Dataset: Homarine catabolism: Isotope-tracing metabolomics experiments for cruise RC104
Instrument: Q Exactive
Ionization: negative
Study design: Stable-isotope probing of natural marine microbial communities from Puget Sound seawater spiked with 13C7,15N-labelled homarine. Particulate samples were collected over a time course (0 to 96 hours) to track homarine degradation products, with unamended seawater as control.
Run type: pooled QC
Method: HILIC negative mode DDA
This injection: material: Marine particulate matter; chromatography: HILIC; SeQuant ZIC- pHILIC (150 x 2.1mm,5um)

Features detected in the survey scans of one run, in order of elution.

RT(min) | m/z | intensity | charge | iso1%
2.38 | 291.1083 | 3.2e4 | - | -
2.38 | 213.0430 | 3.1e4 | - | -
2.38 | 201.0761 | 2.8e4 | - | -
2.38 | 109.0646 | 2.7e4 | - | -
2.38 | 93.0000 | 2.7e4 | - | -
2.38 | 497.1689 | 2.7e4 | - | -
2.38 | 151.0390 | 2.6e4 | - | -
2.38 | 127.0389 | 2.6e4 | - | -
2.38 | 187.0967 | 2.5e4 | - | -
2.38 | 217.0708 | 2.4e4 | - | -
2.38 | 397.1862 | 2.4e4 | - | -
2.38 | 259.0820 | 2.3e4 | - | -
2.38 | 169.0496 | 2.1e4 | - | -
2.38 | 239.0920 | 1.9e4 | - | -
2.38 | 97.0282 | 1.9e4 | - | -
2.38 | 203.0916 | 1.9e4 | - | -
2.38 | 316.1255 | 1.9e4 | - | -
2.38 | 107.0489 | 1.7e4 | - | -
2.38 | 241.1076 | 1.6e4 | - | -
2.38 | 151.0753 | 1.6e4 | - | -
2.38 | 135.0300 | 1.3e4 | - | -
2.38 | 223.0967 | 1.3e4 | - | -
2.40 | 201.1238 | 9.3e4 | - | -
2.40 | 202.0747 | 8.7e4 | - | -
2.40 | 208.1098 | 7.6e4 | - | -
2.40 | 115.0388 | 7.1e4 | - | -
2.40 | 143.0703 | 7.0e4 | - | -
2.40 | 207.1021 | 6.6e4 | - | -
2.40 | 171.0651 | 5.3e4 | - | -
2.40 | 185.0811 | 5.1e4 | - | -
2.40 | 391.1606 | 4.2e4 | - | -
2.40 | 141.0546 | 4.1e4 | - | -
2.40 | 383.2072 | 3.8e4 | - | -
2.40 | 159.1017 | 3.7e4 | - | -
2.40 | 195.0669 | 3.3e4 | - | -
2.40 | 314.0839 | 2.9e4 | - | -
2.40 | 381.1915 | 2.8e4 | - | -
2.40 | 215.0993 | 2.7e4 | - | -
2.40 | 167.0704 | 2.7e4 | - | -
2.40 | 201.1124 | 2.6e4 | - | -
2.40 | 227.0558 | 2.6e4 | - | -
2.40 | 211.0969 | 2.5e4 | - | -
2.40 | 339.1807 | 2.4e4 | - | -
2.40 | 355.1759 | 2.3e4 | - | -
2.40 | 135.0804 | 2.3e4 | - | -
2.40 | 273.0978 | 2.2e4 | - | -
2.40 | 341.1966 | 2.1e4 | - | -
2.40 | 123.0439 | 1.9e4 | - | -
2.40 | 313.1652 | 1.7e4 | - | -
2.40 | 177.0183 | 1.6e4 | - | -
2.40 | 139.0389 | 1.6e4 | - | -
2.40 | 243.0871 | 1.5e4 | - | -
2.40 | 255.1233 | 1.3e4 | - | -
2.42 | 133.0508 | 8.6e4 | - | -
2.42 | 265.1290 | 8.3e4 | - | -
2.42 | 122.0347 | 6.6e4 | - | -
2.42 | 66.0084 | 6.5e4 | - | -
2.42 | 209.0448 | 5.9e4 | - | -
2.42 | 163.0616 | 5.5e4 | - | -
2.42 | 61.0170 | 3.9e4 | - | -
2.42 | 175.0616 | 3.5e4 | - | -
2.42 | 177.0773 | 2.7e4 | - | -
2.42 | 198.0779 | 2.6e4 | - | -
2.42 | 63.9912 | 2.1e4 | - | -
2.42 | 161.0458 | 2.0e4 | - | -
2.42 | 201.0674 | 2.0e4 | - | -
2.42 | 146.0349 | 1.9e4 | - | -
2.42 | 123.0188 | 1.8e4 | - | -
2.42 | 173.0457 | 1.5e4 | - | -
2.45 | 90.9700 | 6.8e4 | - | -
2.45 | 357.0613 | 3.9e4 | - | -
2.45 | 134.8934 | 2.4e4 | - | -
2.45 | 188.0920 | 1.8e4 | - | -
2.47 | 245.0663 | 3.6e4 | - | -
2.47 | 61.0363 | 3.1e4 | - | -
2.47 | 393.1763 | 1.2e4 | - | -
2.49 | 140.9644 | 6.0e4 | - | -
2.49 | 107.9219 | 5.0e4 | - | -
2.49 | 180.9572 | 4.6e4 | - | -
2.49 | 180.0707 | 3.5e4 | - | -
2.49 | 246.9294 | 3.0e4 | - | -
2.49 | 110.0428 | 2.3e4 | - | -
2.49 | 361.1501 | 2.3e4 | - | -
2.49 | 115.9195 | 2.2e4 | - | -
2.49 | 162.0775 | 1.6e4 | - | -
2.52 | 61.0165 | 6.9e4 | - | -
2.52 | 114.9328 | 6.6e4 | - | -
2.52 | 134.8935 | 5.1e4 | - | -
2.52 | 143.9145 | 4.9e4 | - | -
2.52 | 118.9256 | 4.0e4 | - | -
2.52 | 211.9119 | 2.7e4 | - | -
2.54 | 130.0399 | 8.4e4 | - | -
2.54 | 131.0351 | 6.7e4 | - | -
2.54 | 147.0665 | 6.0e4 | - | -
2.54 | 171.0668 | 5.9e4 | - | -
2.54 | 61.0169 | 4.9e4 | - | -
2.54 | 96.0554 | 4.6e4 | - | -
2.54 | 121.0395 | 3.2e4 | - | -
2.54 | 93.0081 | 3.1e4 | - | -
2.54 | 138.9094 | 2.5e4 | - | -
